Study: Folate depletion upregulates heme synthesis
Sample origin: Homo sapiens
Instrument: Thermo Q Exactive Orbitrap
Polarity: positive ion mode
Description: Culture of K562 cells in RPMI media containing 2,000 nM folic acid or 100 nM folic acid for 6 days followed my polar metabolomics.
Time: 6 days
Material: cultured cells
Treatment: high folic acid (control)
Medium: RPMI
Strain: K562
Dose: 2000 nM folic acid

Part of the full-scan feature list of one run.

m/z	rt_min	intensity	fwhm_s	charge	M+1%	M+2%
143.082	3.69	3.4e6	6	-	-	-
113.076	3.69	3.3e6	11	-	-	-
212.056	3.73	1.9e6	19	-	-	-
143.082	3.76	8.7e6	11	1	6	-
74.097	3.76	2.9e6	73	-	-	-
168.066	3.76	2.4e6	15	1	11	-
217.064	3.80	3.9e6	22	-	-	-
186.076	3.80	2.1e6	19	1	10	-
125.071	3.80	2.0e6	15	-	-	-
171.077	3.83	1.7e7	19	1	8	-
127.050	3.83	3.2e6	13	1	5	-
217.082	3.87	1.6e7	15	1	9	-
335.107	3.87	1.0e7	24	1	16	4
150.076	3.87	5.6e6	24	1	7	-
290.051	3.87	5.5e6	15	1	10	-
243.098	3.87	2.6e6	19	1	12	-
174.076	3.87	2.0e6	17	-	-	-
248.077	3.91	3.7e6	15	1	10	-
153.066	3.94	2.9e6	19	1	7	-
157.097	4.09	2.5e7	11	1	8	-
215.103	4.09	1.4e7	41	-	-	-
180.087	4.12	2.0e7	22	1	7	1
161.056	4.12	8.8e6	6	-	-	-
112.051	4.12	3.2e6	13	-	-	-
226.119	4.16	2.2e6	17	1	10	-
99.055	4.16	2.2e6	13	-	-	-
81.045	4.16	1.8e6	13	-	-	-
203.053	4.19	6.0e6	17	1	7	-
260.077	4.23	2.1e6	41	-	-	-
127.050	4.30	2.0e6	17	-	-	-
143.082	4.34	9.5e7	15	1	7	-
125.071	4.34	5.6e6	15	1	6	-
239.064	4.38	3.7e6	11	-	-	-
217.082	4.45	4.1e7	17	1	9	1
199.072	4.45	1.9e7	17	1	9	-
242.100	4.45	1.1e7	13	1	8	-
208.082	4.45	7.4e6	15	1	7	3
134.027	4.45	4.4e6	11	-	-	-
167.045	4.45	3.7e6	19	1	8	-
120.066	4.45	2.9e6	17	1	4	-
137.035	4.45	2.8e6	17	1	7	-
220.118	4.48	1.4e8	13	1	10	1
173.092	4.48	5.1e6	17	1	10	-
202.108	4.48	4.5e6	13	1	8	-
204.051	4.48	2.2e6	13	-	-	-
245.096	4.52	2.8e7	15	1	11	5
227.085	4.52	4.3e6	15	1	12	-
267.077	4.52	2.2e6	17	1	14	-
302.087	4.55	3.6e6	19	1	13	-
186.076	4.55	3.2e6	15	1	9	-
354.103	4.55	1.8e6	17	-	-	-
117.085	4.59	2.0e7	15	1	3	1
171.040	4.59	2.7e6	17	-	-	-
359.059	4.59	2.1e6	17	1	11	-
188.056	4.63	7.3e7	15	1	8	1
171.029	4.63	2.7e7	15	1	8	1
143.034	4.63	7.6e6	15	1	8	-
111.008	4.63	2.9e6	15	1	6	-
212.056	4.63	1.9e6	19	-	-	-
129.066	4.66	1.0e7	15	1	5	-
241.155	4.66	2.6e6	19	1	13	-
192.087	4.70	7.1e6	28	-	-	-
126.019	4.70	6.0e6	17	1	4	-
155.045	4.70	5.9e6	17	1	7	-
386.072	4.70	4.5e6	24	1	17	4
158.045	4.70	3.5e6	17	1	6	-
315.082	4.70	1.9e6	24	1	14	-
176.114	4.77	9.7e6	9	-	-	-
166.087	4.81	9.8e7	15	1	10	-
120.081	4.81	8.9e7	15	1	9	-
201.087	4.81	4.3e7	37	1	9	-
216.051	4.81	9.1e6	19	1	8	-
103.054	4.81	3.0e6	15	1	10	-
172.107	4.81	2.4e6	15	-	-	-
126.101	4.81	1.9e6	17	-	-	-
129.105	4.84	6.7e6	17	-	-	-
223.069	4.84	5.1e6	17	1	10	-
165.066	4.84	2.2e6	19	-	-	-
141.030	4.91	4.3e6	17	1	5	-
256.082	4.91	2.0e6	17	1	11	-
150.076	4.95	9.8e6	24	1	5	-
343.114	4.95	1.9e6	19	1	12	-
242.066	4.99	1.2e7	32	1	10	1
246.061	4.99	4.9e6	20	1	9	-
204.087	5.02	1.9e6	22	1	8	-
183.029	5.02	1.9e6	22	1	9	-
183.077	5.13	6.4e6	17	1	9	-
317.098	5.17	4.8e6	28	1	12	-
113.071	5.24	4.9e6	9	-	-	-
173.092	5.31	7.8e7	17	1	7	-
247.093	5.31	6.3e6	17	1	11	-
104.071	5.31	3.3e6	13	-	-	-
155.082	5.31	2.8e6	17	1	8	-
86.097	5.35	3.5e7	9	-	-	-
111.056	5.38	4.4e7	15	1	7	-
129.066	5.38	2.3e7	15	1	6	-
308.098	5.38	2.9e6	18	1	11	-
173.056	5.38	2.8e6	19	1	8	-
132.102	5.42	1.2e8	15	1	0	-
133.105	5.42	7.8e6	15	1	6	-
